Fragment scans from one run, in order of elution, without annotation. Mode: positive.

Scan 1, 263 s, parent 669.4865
669.4904 / 999
610.4218 / 170
486.4297 / 109
59.0627 / 12
146.9821 / 6

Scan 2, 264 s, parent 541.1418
541.1399 / 999
524.1245 / 448
282.0521 / 426
224.0612 / 360
284.0478 / 335
283.0504 / 325
223.0633 / 320
225.0627 / 273
356.0688 / 211
506.1103 / 195
281.0509 / 192
208.0331 / 185
210.0246 / 139
226.0655 / 138
209.0289 / 137
524.1038 / 107
207.0282 / 98
284.0639 / 94
300.0633 / 83
299.0652 / 83
481.2447 / 70
430.0621 / 66
282.0363 / 65
209.0164 / 57
301.0612 / 42
284.0273 / 40
299.0876 / 28
298.0869 / 21
355.0694 / 15
344.0132 / 15
263.1166 / 13

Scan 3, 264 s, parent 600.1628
489.0544 / 999
400.9830 / 854
600.1588 / 588
505.0843 / 493
223.0626 / 199
415.0364 / 177
583.1375 / 97
565.0693 / 85
384.9547 / 69
343.0659 / 69
326.9674 / 67
266.9990 / 65
207.0287 / 48
493.0938 / 43
147.0656 / 42
283.0219 / 40
281.0564 / 37
415.2522 / 36
493.0702 / 32
477.0586 / 31
415.2645 / 28
135.0623 / 27
73.0466 / 27
477.0439 / 25
343.0518 / 23
565.0930 / 22

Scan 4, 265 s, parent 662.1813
489.0539 / 999
400.9845 / 765
662.1794 / 523
477.0476 / 181
555.1075 / 91
645.1584 / 81
343.0607 / 78
551.0658 / 55
567.0349 / 50
539.0911 / 48
135.0623 / 41
567.1066 / 32
555.0753 / 28
384.9548 / 25
551.0936 / 24
551.0196 / 23
147.0651 / 23
627.1462 / 22
567.0826 / 22
326.9624 / 20

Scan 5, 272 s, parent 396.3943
396.3950 / 999
59.0627 / 938
379.3510 / 212
338.3433 / 84
364.3381 / 61
118.0837 / 60
379.3184 / 46
295.1963 / 41

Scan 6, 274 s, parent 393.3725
149.0216 / 999
150.0255 / 974
151.0278 / 557
393.3724 / 367
169.0382 / 139
109.1013 / 138
167.0351 / 138
168.0358 / 105
281.1697 / 104
280.1686 / 102
71.0884 / 80
113.1313 / 50
57.0712 / 39
262.1604 / 35
267.2648 / 30
114.1379 / 29
72.0892 / 29
122.0301 / 25
263.1553 / 25

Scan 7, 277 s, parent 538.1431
521.1139 / 999
281.0508 / 861
223.0627 / 584
538.1438 / 538
503.1046 / 314
207.0313 / 189
299.0602 / 130
400.9827 / 130
297.0821 / 129
415.0339 / 114
326.9696 / 54
225.0420 / 42
341.0125 / 40
489.0491 / 37
147.0609 / 33
536.4393 / 27

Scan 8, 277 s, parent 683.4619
623.3157 / 999
511.1880 / 194
622.3108 / 190
567.2527 / 175
510.1880 / 120
683.4642 / 120
566.2501 / 78
621.3115 / 38
454.1203 / 35
509.1921 / 31
455.1304 / 27
336.1808 / 24

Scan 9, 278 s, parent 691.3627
691.3618 / 999
413.2662 / 463
71.0618 / 158
301.1419 / 146
656.1325 / 13
184.0717 / 10
640.0857 / 10

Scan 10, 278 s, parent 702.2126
702.2130 / 999
371.1002 / 669
355.0693 / 619
445.1191 / 482
429.0872 / 462
341.0172 / 277
281.0509 / 178
223.0620 / 153
667.1747 / 150
297.0811 / 126
266.9983 / 101
644.2923 / 51
643.2928 / 39
315.0905 / 34
519.1368 / 33
207.0310 / 32
463.1274 / 30
685.1887 / 27
503.1061 / 26
651.1462 / 18
415.0356 / 18
221.0842 / 14
147.0661 / 13

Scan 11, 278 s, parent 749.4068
749.4026 / 999
129.1014 / 558
643.2969 / 226
87.0560 / 107
622.3115 / 37
184.0728 / 24
372.0958 / 19
128.9513 / 19
732.5656 / 18
719.2653 / 18
643.3339 / 13
129.0511 / 12
129.1359 / 11

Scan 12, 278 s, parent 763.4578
143.1532 / 999
763.4536 / 620
703.2999 / 343
643.2933 / 141
143.1178 / 140
722.2582 / 70
721.3127 / 58
728.1562 / 33
400.9876 / 30
142.1328 / 30
621.3202 / 30
622.4832 / 27
355.0707 / 23

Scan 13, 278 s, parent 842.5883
842.5881 / 999
824.5747 / 163
184.0724 / 107
806.5718 / 14
742.4998 / 6

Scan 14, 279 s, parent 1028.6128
621.3081 / 999
638.3317 / 362
1028.6055 / 182
565.2450 / 81
509.1852 / 40
391.2806 / 20

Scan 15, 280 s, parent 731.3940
731.3956 / 999
111.0919 / 536
713.4939 / 98
184.0717 / 88
414.2929 / 41
414.3036 / 34
463.3409 / 31
621.2966 / 24
714.5155 / 19
714.5457 / 19
714.5748 / 19
713.5462 / 19
645.3046 / 18
301.1101 / 16
111.0519 / 14
728.9297 / 13
713.4673 / 13
713.5206 / 13
643.3252 / 12

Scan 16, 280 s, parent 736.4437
736.4454 / 999
116.1424 / 313
623.3109 / 86
621.3068 / 47
622.3146 / 29
565.2720 / 25
184.0726 / 20
116.1062 / 20
509.1977 / 16
621.3564 / 15
116.0671 / 13
185.0732 / 13
695.2457 / 12
114.0893 / 9
676.4706 / 9
621.2773 / 9
547.4600 / 8
454.3127 / 7
116.0338 / 6
116.0819 / 6
115.0861 / 6

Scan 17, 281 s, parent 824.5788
806.5670 / 999
824.5776 / 919
184.0728 / 200

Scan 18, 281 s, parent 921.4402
643.2912 / 999
921.4426 / 674
301.1402 / 170

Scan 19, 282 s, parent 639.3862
622.3112 / 999
566.2487 / 329
510.1868 / 231
509.1834 / 161
565.2468 / 105
336.1804 / 97
454.1255 / 93
621.3095 / 81
335.1768 / 79
453.1213 / 72
279.1140 / 62
272.2086 / 58
280.1174 / 54
223.0510 / 48
271.2052 / 48
623.9492 / 40
224.0545 / 32
624.3226 / 24
215.1424 / 23
623.7513 / 23
620.3295 / 22
398.0633 / 21
623.3556 / 21

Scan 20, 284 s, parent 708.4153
708.4120 / 999
88.1132 / 483
706.1564 / 36
621.3073 / 14

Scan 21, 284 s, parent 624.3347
568.2558 / 999
512.1923 / 958
511.1905 / 485
567.2522 / 334
455.1322 / 190
510.1924 / 155
456.1227 / 138
337.1844 / 130
224.0533 / 121
280.1168 / 119
272.2068 / 112
336.1777 / 109
281.1178 / 102
223.0482 / 97
454.1271 / 93
225.0559 / 86
338.1844 / 77
435.1537 / 64
271.2067 / 62
279.1171 / 61
453.1204 / 57
273.2101 / 55
436.1600 / 49
282.1214 / 44
622.3350 / 44
216.1468 / 43
243.2018 / 40
335.1698 / 37
565.2310 / 34
566.4500 / 34

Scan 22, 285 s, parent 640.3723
623.3151 / 999
567.2534 / 224
511.1908 / 206
510.1879 / 120
566.2507 / 61
622.3134 / 58
455.1285 / 48
454.1256 / 35
336.1802 / 34
337.1840 / 25
280.1180 / 23
223.0506 / 20

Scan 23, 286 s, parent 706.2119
706.2079 / 999
373.1006 / 185
357.0680 / 166
447.1186 / 122
431.0854 / 122
671.1718 / 116
449.1149 / 102
433.0852 / 94
375.0973 / 88
358.0673 / 77
374.1010 / 76
432.0880 / 72
359.0651 / 69
343.0154 / 69
448.1150 / 68
356.0688 / 67
372.0992 / 55
371.0998 / 52
355.0690 / 49
283.0493 / 39
225.0602 / 38
345.0190 / 38
344.0157 / 34
223.0640 / 33
281.0508 / 33
299.0799 / 33
446.1198 / 31
268.9947 / 27
430.0893 / 27
282.0486 / 25
297.0862 / 21
224.0661 / 20
342.0166 / 20
341.0173 / 18
266.9971 / 14
689.1891 / 14

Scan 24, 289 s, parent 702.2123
702.2130 / 999
371.1002 / 460
355.0695 / 425
445.1183 / 348
429.0882 / 316
341.0179 / 173
667.1768 / 118
281.0509 / 110
223.0632 / 96
297.0831 / 72
266.9992 / 65
519.1415 / 27
644.2952 / 26
685.1870 / 26
315.0939 / 24
207.0317 / 19
651.1445 / 17
463.1322 / 17
503.1084 / 15
643.2901 / 14
147.0651 / 9

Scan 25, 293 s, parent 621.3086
621.3100 / 999
565.2484 / 184
509.1841 / 122
453.1247 / 24
535.2361 / 21
377.0938 / 17
591.2979 / 15
335.1769 / 15
223.0522 / 12
279.1149 / 11
321.0292 / 10
271.2072 / 9
117.0102 / 8
479.1714 / 7
433.1592 / 6
619.3299 / 6
363.1698 / 6
397.0620 / 5

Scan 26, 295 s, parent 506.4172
88.1126 / 999
399.1306 / 346
446.3770 / 325
418.3771 / 266
489.3110 / 82
400.3676 / 71
281.0533 / 66
404.3469 / 63
386.3441 / 61
404.3685 / 58
504.7898 / 49
428.3612 / 49
433.2623 / 42
445.3785 / 40
264.2099 / 39
305.2182 / 38
377.1992 / 36
193.1167 / 36
417.3601 / 34
348.2634 / 31
151.0755 / 30
489.1740 / 30
362.2751 / 29
369.1194 / 28
316.2709 / 27
376.2827 / 26
417.3817 / 25
260.2025 / 24
489.4282 / 23
222.1541 / 22
291.1989 / 22
250.1911 / 21
165.0862 / 21
292.2270 / 20

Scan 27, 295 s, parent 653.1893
653.1914 / 999
636.3295 / 168
59.0628 / 166
622.3150 / 80
413.2628 / 59
262.9792 / 56
580.2664 / 54
415.0341 / 33
509.1961 / 29
454.1217 / 27
342.0124 / 24
543.4583 / 22
375.2500 / 19
119.0826 / 18
184.0679 / 17
583.1053 / 16
524.2094 / 9
353.2130 / 6

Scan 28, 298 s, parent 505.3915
505.3982 / 999
445.3631 / 123
488.3313 / 121
487.4447 / 70
417.3808 / 70
487.4073 / 40
59.0622 / 31
488.3534 / 30
403.3414 / 27
432.2749 / 19
167.0340 / 18
376.2035 / 18
139.0761 / 16
427.3522 / 14
417.3534 / 9
403.3533 / 9
197.0709 / 6

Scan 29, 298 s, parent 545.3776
485.3663 / 999
485.3436 / 429
527.4243 / 223
510.3312 / 165
59.0669 / 84
184.0700 / 66
512.3843 / 55
81.0683 / 55
485.4012 / 54
339.3070 / 45

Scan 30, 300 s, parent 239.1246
239.1278 / 999
163.0721 / 918
105.0329 / 724
59.0528 / 458
197.0867 / 186
155.0861 / 165
123.0800 / 98
99.0863 / 88
98.9740 / 88
77.0373 / 77
59.0647 / 68
194.1590 / 61
84.0810 / 40

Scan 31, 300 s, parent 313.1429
149.0218 / 999
313.1416 / 712
91.0542 / 623
205.0835 / 361
239.0813 / 74
239.0656 / 53
296.1950 / 47
295.2120 / 47
245.2310 / 43
211.1403 / 40
194.1217 / 29
128.0307 / 23
121.0397 / 23
271.1479 / 22
271.2292 / 22
57.0718 / 21

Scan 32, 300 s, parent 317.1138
317.1174 / 999
300.2728 / 103
256.9709 / 57
256.9456 / 38
171.1088 / 31
179.1011 / 24
59.0615 / 9
233.0825 / 9

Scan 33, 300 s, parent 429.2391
429.2433 / 999
165.0893 / 477
137.0926 / 65
411.3990 / 61
341.0265 / 56
179.1021 / 52
380.3611 / 47
412.3586 / 24
412.3883 / 24
59.0631 / 21
88.1132 / 20
222.2351 / 13
205.1211 / 13
205.1325 / 13
317.2373 / 11
135.0786 / 10
295.1999 / 10

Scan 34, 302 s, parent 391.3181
149.0232 / 999
167.0334 / 153
279.1585 / 102
113.1328 / 32
71.0867 / 31
261.1481 / 29

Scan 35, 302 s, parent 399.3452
381.3138 / 999
382.3413 / 823
338.9548 / 582
256.9682 / 473
340.3555 / 427
317.1158 / 338
382.3799 / 330
299.1561 / 291
369.7474 / 243
207.1966 / 242
317.1354 / 225
175.0099 / 223
111.0431 / 222
255.1918 / 202
59.0653 / 192
173.1004 / 166
59.0585 / 146
101.0567 / 127
85.1008 / 78
60.0626 / 65

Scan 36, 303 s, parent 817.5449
817.5479 / 999
688.3940 / 518
632.3309 / 221
744.4569 / 161
576.2709 / 120
219.1744 / 104
800.5167 / 69
163.1107 / 39
470.2258 / 35
526.2948 / 33
697.5270 / 19
184.0739 / 16
713.4804 / 14
564.3485 / 13
582.3433 / 12

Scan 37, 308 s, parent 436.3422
436.3445 / 999
391.2834 / 514
419.3186 / 504
149.0227 / 499
377.1295 / 116
279.1530 / 81
275.1598 / 80
406.2421 / 78
261.0425 / 69
167.0316 / 66
326.3365 / 65
85.1054 / 45
71.0871 / 43
406.2238 / 42
376.3044 / 40
418.3433 / 26
353.2258 / 23
279.1667 / 23
127.1519 / 22
419.3723 / 17
391.3108 / 16
113.1293 / 13
160.9921 / 11

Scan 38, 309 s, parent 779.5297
779.5279 / 999
697.5228 / 746
638.4493 / 214
514.4595 / 71
184.0726 / 42

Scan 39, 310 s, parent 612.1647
281.0511 / 999
612.1598 / 752
355.0690 / 723
297.0807 / 614
595.1354 / 248
223.0627 / 217
207.0317 / 98
299.0600 / 97
373.0812 / 76
371.0970 / 53
266.9957 / 41
265.0165 / 24
505.0913 / 21

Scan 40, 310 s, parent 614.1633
614.1601 / 999
283.0482 / 668
281.0516 / 601
357.0689 / 591
299.0795 / 493
297.0809 / 408
597.1345 / 401
355.0695 / 319
282.0512 / 278
356.0692 / 231
223.0622 / 218
298.0819 / 211
207.0326 / 86
225.0602 / 81
224.0620 / 76
301.0565 / 73
375.0812 / 62
267.0085 / 57
209.0293 / 52
373.0928 / 50
374.0780 / 46
265.0181 / 35
300.0551 / 35
225.0699 / 28
267.9983 / 26
579.1272 / 26
208.0326 / 25
373.0760 / 25
417.0316 / 19
371.1092 / 17
491.0548 / 15
335.1262 / 15

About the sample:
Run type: pooled QC
Method: positive mode
Study: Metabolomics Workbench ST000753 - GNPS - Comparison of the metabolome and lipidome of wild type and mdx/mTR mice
